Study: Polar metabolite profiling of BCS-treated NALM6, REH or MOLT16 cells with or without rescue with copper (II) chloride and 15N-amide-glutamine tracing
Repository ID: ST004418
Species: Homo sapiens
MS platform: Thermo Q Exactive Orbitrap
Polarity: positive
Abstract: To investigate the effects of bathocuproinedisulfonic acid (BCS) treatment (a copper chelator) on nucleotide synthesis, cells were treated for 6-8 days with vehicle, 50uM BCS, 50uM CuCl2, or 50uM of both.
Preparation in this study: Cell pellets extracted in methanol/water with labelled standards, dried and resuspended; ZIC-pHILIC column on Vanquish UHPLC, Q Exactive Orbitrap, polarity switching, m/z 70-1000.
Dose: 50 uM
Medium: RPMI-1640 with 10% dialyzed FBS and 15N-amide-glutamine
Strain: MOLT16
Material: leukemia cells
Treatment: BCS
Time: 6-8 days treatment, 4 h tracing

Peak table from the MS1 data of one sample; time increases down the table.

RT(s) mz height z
118 689.554 4.7e5 -
118 556.302 3.3e5 -
118 205.159 3.2e5 -
118 502.293 2.9e5 -
118 313.320 2.8e5 -
118 501.115 2.0e5 -
118 294.205 1.9e5 -
118 277.199 1.8e5 -
118 306.124 1.6e5 -
118 241.180 1.4e5 -
118 746.532 1.4e5 -
118 438.971 1.4e5 -
120 522.356 9.6e5 1
120 544.341 4.2e5 -
120 313.142 2.6e5 -
120 549.980 2.0e5 -
120 570.354 1.8e5 -
121 118.065 8.9e5 -
121 309.226 3.2e5 -
121 722.593 2.9e5 -
121 217.107 2.5e5 -
121 255.159 2.5e5 -
121 209.060 2.1e5 -
121 367.334 2.1e5 -
121 192.139 2.0e5 -
121 546.357 1.9e5 -
121 258.206 1.7e5 -
121 181.123 1.7e5 -
121 281.174 1.7e5 -
121 295.210 1.6e5 -
121 185.117 1.6e5 -
121 272.185 1.5e5 -
123 378.986 3.3e5 -
123 400.341 2.9e5 -
123 332.069 2.7e5 -
123 269.138 2.5e5 -
123 254.211 2.3e5 -
123 356.013 2.1e5 -
123 482.324 1.9e5 -
123 510.356 1.7e5 -
123 91.054 1.6e5 -
123 133.101 1.6e5 -
124 251.185 6.1e5 -
124 358.367 4.0e5 -
124 272.221 2.0e5 -
124 568.339 1.8e5 -
124 227.164 1.7e5 -
124 545.345 1.7e5 -
124 312.114 1.7e5 -
124 487.100 1.4e5 -
126 403.123 5.2e5 -
126 214.180 3.5e5 -
126 193.159 3.1e5 -
126 357.086 2.9e5 -
126 250.062 2.4e5 -
126 242.175 2.2e5 -
126 520.335 2.0e5 -
126 473.083 2.0e5 -
126 352.131 1.8e5 -
126 155.107 1.8e5 -
126 225.148 1.5e5 -
127 209.154 4.4e5 -
127 211.097 3.0e5 -
127 163.133 2.9e5 -
127 167.107 2.4e5 -
127 195.138 2.0e5 -
127 648.626 1.7e5 -
127 139.112 1.6e5 -
127 200.165 1.5e5 -
127 139.076 1.5e5 -
127 128.071 1.4e5 -
129 318.053 3.0e5 -
129 330.053 3.0e5 -
129 378.074 2.9e5 -
129 180.175 2.6e5 -
129 225.196 2.1e5 -
129 482.360 2.0e5 -
129 371.325 1.6e5 -
129 179.107 1.4e5 -
129 209.092 1.2e5 -
129 85.505 1.1e5 -
130 198.186 5.8e5 -
130 216.196 3.5e5 -
130 123.081 2.9e5 -
130 211.169 2.6e5 -
130 357.277 2.2e5 -
130 163.148 2.1e5 -
130 181.159 1.5e5 -
130 137.096 1.5e5 -
130 260.258 1.5e5 -
130 494.324 1.4e5 -
130 330.335 1.4e5 -
131 309.125 4.1e5 -
131 410.325 3.0e5 -
131 302.242 2.8e5 -
131 432.279 2.6e5 -
131 476.306 2.2e5 -
131 237.169 2.0e5 -
131 175.148 1.6e5 -
133 388.253 3.7e5 -
133 208.170 2.2e5 -
134 236.047 1.8e5 -
134 183.102 1.8e5 -
136 343.294 5.3e5 -
136 193.144 2.9e5 -
136 274.273 1.8e5 -
136 266.172 1.7e5 -
136 461.359 1.6e5 -
136 206.093 1.6e5 -
136 514.139 1.3e5 -
136 147.081 9.7e4 -
137 212.165 9.0e5 -
137 344.226 5.1e5 -
137 178.159 1.8e5 -
137 98.071 1.7e5 -
137 450.269 1.1e5 -
139 230.175 4.7e5 -
139 229.199 3.7e5 -
139 157.136 3.0e5 -
139 180.102 1.9e5 -
139 433.330 1.5e5 -
140 283.174 5.0e5 -
140 232.108 2.2e5 -
140 248.102 2.1e5 -
140 156.138 1.5e5 -
140 74.060 1.4e5 -
142 300.200 7.4e5 -
142 249.134 6.7e5 -
142 427.094 2.8e5 -
142 400.242 1.6e5 -
143 222.032 5.5e5 -
143 529.049 4.6e5 -
143 260.063 4.2e5 -
143 224.029 2.0e5 -
145 216.123 4.8e5 -
145 302.195 2.3e5 -
145 142.123 1.3e5 -
146 220.072 8.4e5 -
146 445.051 7.3e5 -
146 178.098 6.0e5 -
146 256.175 5.9e5 -
146 198.149 4.6e5 -
146 347.081 4.4e5 -
146 800.611 3.9e5 -
146 196.097 3.8e5 -
146 365.007 3.4e5 -
146 419.155 3.1e5 -
146 447.096 2.8e5 -
146 398.046 2.5e5 -
146 328.109 1.5e5 -
148 147.055 9.4e5 -
148 405.139 8.5e5 -
148 261.086 7.5e5 -
148 178.123 7.4e5 -
148 485.111 7.3e5 -
148 295.091 6.5e5 -
148 135.055 6.1e5 -
148 423.150 5.8e5 -
148 86.951 5.8e5 -
148 435.150 5.6e5 -
148 870.991 4.9e5 -
148 528.181 4.8e5 -
148 280.092 4.6e5 -
148 84.285 4.0e5 -
148 81.618 3.9e5 -
148 774.536 3.9e5 -
148 81.506 3.4e5 -
148 355.171 3.4e5 -
148 219.057 3.3e5 -
148 131.060 2.6e5 -
148 309.107 2.4e5 -
148 439.027 2.3e5 -
148 663.068 2.2e5 -
148 297.133 2.1e5 -
148 814.684 1.9e5 -
148 123.055 1.4e5 -
149 404.074 8.6e5 -
149 150.079 7.2e5 -
149 119.060 4.2e5 -
149 90.066 4.0e5 -
149 87.623 3.6e5 -
149 283.072 3.2e5 -
149 148.087 2.5e5 -
149 393.158 2.5e5 -
149 221.056 2.5e5 -
149 729.587 2.1e5 -
149 137.067 1.9e5 -
149 523.359 1.7e5 -
149 506.086 1.6e5 -
149 692.519 1.6e5 -
149 237.098 1.5e5 -
149 101.071 1.4e5 -
150 586.123 6.1e5 -
150 249.086 4.4e5 -
150 702.560 4.1e5 -
150 413.125 4.0e5 -
150 461.009 2.8e5 -
150 444.032 2.1e5 -
150 776.603 1.9e5 -
152 241.081 6.1e5 -
152 415.200 3.4e5 -
152 502.244 1.9e5 -
152 236.103 1.9e5 -
153 168.079 7.0e5 -
153 122.079 5.9e5 -
153 813.679 3.9e5 -
153 208.108 3.2e5 -
153 271.054 2.6e5 -
153 213.099 2.4e5 -
153 746.509 2.0e5 -
153 471.071 1.8e5 -
155 221.092 3.9e5 -
155 341.140 2.9e5 -
155 81.618 2.9e5 -
155 193.078 2.7e5 -
155 181.026 2.3e5 -
155 138.091 2.1e5 -
155 226.082 2.0e5 -
155 232.108 1.9e5 -
155 85.394 1.7e5 -
156 167.089 4.9e5 -
156 283.029 3.2e5 -
156 211.046 2.9e5 -
156 478.091 2.3e5 -
156 182.191 1.3e5 -
158 208.016 2.7e5 -
159 300.070 3.3e5 -
159 247.088 1.6e5 -
159 194.118 1.4e5 -
161 337.102 5.0e5 -
161 167.076 3.8e5 -
161 371.107 2.1e5 -
161 208.170 2.0e5 -
161 309.126 1.9e5 -
161 198.096 1.9e5 -
162 95.060 5.0e5 -
162 136.039 1.8e5 -
162 433.330 1.7e5 -
162 261.047 1.4e5 -
162 414.005 1.3e5 -
164 431.035 6.0e5 -
164 168.123 4.0e5 -
164 125.067 2.4e5 -
164 307.091 1.8e5 -
164 345.068 1.5e5 -
164 420.318 1.4e5 -
165 283.091 6.3e5 -
165 425.074 2.8e5 -
165 89.060 2.4e5 -
165 110.024 2.4e5 -
165 234.077 1.9e5 -
165 352.113 1.3e5 -
167 229.070 8.2e5 -
167 298.096 6.0e5 -
167 225.087 5.6e5 -
167 194.081 2.5e5 -
167 388.056 2.4e5 -
167 164.082 1.5e5 -
167 760.635 1.4e5 -
167 755.532 1.3e5 -
167 202.108 1.3e5 -
168 322.102 4.2e5 -
168 421.134 3.1e5 -
168 171.048 2.1e5 -
168 123.100 2.1e5 -
168 722.592 1.8e5 -
169 111.055 5.7e5 -
169 524.098 4.9e5 -
169 299.086 4.5e5 -
169 373.062 3.8e5 -
169 357.128 2.0e5 -
169 265.070 1.7e5 -
169 100.076 1.3e5 -
171 128.071 1.9e5 -
171 237.196 1.3e5 -
171 178.159 1.2e5 -
172 206.066 4.2e5 -
172 506.086 2.0e5 -
172 285.071 1.9e5 -
172 179.082 1.8e5 -
174 278.074 4.9e5 -
174 74.060 2.6e5 -
174 523.080 2.6e5 -
174 690.536 1.9e5 -
174 182.093 1.5e5 -
175 522.087 7.2e5 -
175 128.051 4.2e5 -
175 134.081 3.7e5 -
175 118.050 3.5e5 -
175 268.128 3.2e5 -
175 130.159 2.1e5 -
175 166.050 1.7e5 -
175 163.112 1.6e5 -
175 761.987 1.6e5 -
175 358.069 1.6e5 -
175 210.087 1.4e5 -
175 312.114 1.3e5 -
177 278.112 8.8e5 -
177 196.061 7.4e5 -
177 289.054 2.0e5 -
177 101.071 1.7e5 -
177 131.060 1.6e5 -
177 309.226 1.6e5 -
177 152.082 1.6e5 -
178 363.024 4.1e5 -
178 264.107 2.8e5 -
178 355.062 2.2e5 -
178 450.096 1.5e5 -
178 125.082 1.4e5 -
180 304.299 7.5e5 -
180 576.088 5.7e5 -
180 233.092 3.2e5 -
180 310.110 2.2e5 -
180 184.061 2.1e5 -
180 391.074 1.7e5 -
180 771.562 1.2e5 -
180 198.096 1.2e5 -
181 114.055 5.4e5 -
181 396.084 4.5e5 -
181 339.081 2.9e5 -
181 227.103 2.5e5 -
181 296.122 1.8e5 -
181 194.093 1.7e5 -
181 791.620 1.6e5 -
181 475.073 1.5e5 -
181 399.102 1.3e5 -
183 323.032 4.7e5 -
183 180.113 4.7e5 -
183 170.118 3.2e5 -
183 369.091 2.8e5 -
183 167.093 2.1e5 -
183 188.129 1.6e5 -
183 212.103 1.4e5 -
184 185.045 3.4e5 -
184 274.091 1.4e5 -
186 140.082 2.2e5 -
186 289.102 1.4e5 -
186 128.107 1.2e5 -
186 254.084 1.2e5 -
187 297.107 8.0e5 -
187 132.066 3.7e5 -
187 253.081 3.7e5 -
187 332.330 3.0e5 -
187 211.071 2.9e5 -
187 305.302 2.3e5 -
187 112.039 2.0e5 -
187 123.040 1.3e5 -
187 193.159 1.2e5 -
189 144.982 8.4e5 -
189 141.066 5.9e5 -
189 324.063 1.9e5 -
189 335.084 1.9e5 -
189 255.061 1.8e5 -
189 164.067 1.3e5 -
189 199.072 1.2e5 -
189 198.076 1.1e5 -
189 437.166 1.1e5 -
190 130.086 3.2e5 -
190 267.097 2.5e5 -
190 294.107 2.1e5 -
190 308.123 1.9e5 -
190 257.113 1.9e5 -
190 148.097 1.8e5 -
190 239.102 1.6e5 -
190 117.102 1.2e5 -
192 461.358 1.7e5 -
192 254.113 1.6e5 -
192 365.093 1.2e5 -
193 196.108 3.2e5 -
193 547.060 2.1e5 -
193 140.071 2.0e5 -
193 208.170 1.4e5 -
193 237.087 1.4e5 -
193 721.503 1.3e5 -
194 204.123 2.7e5 -
194 303.070 2.3e5 -
194 338.133 1.8e5 -
194 163.112 1.1e5 -
194 357.091 1.0e5 -
196 266.113 4.9e5 -
196 414.113 3.1e5 -
196 443.092 1.9e5 -
196 626.010 1.1e5 -
197 327.117 8.4e5 1
197 498.880 3.9e5 -
197 350.058 1.9e5 -
197 217.071 1.5e5 -
197 681.478 1.5e5 -
197 123.092 1.3e5 -
197 233.085 1.3e5 -
197 698.978 1.3e5 -
199 185.082 2.1e5 -
199 501.135 1.9e5 -
199 184.108 1.3e5 -
200 126.055 4.2e5 -
200 311.086 3.6e5 -
200 123.100 1.8e5 -
200 184.085 1.4e5 -
200 795.567 1.3e5 -
202 139.087 6.0e5 -
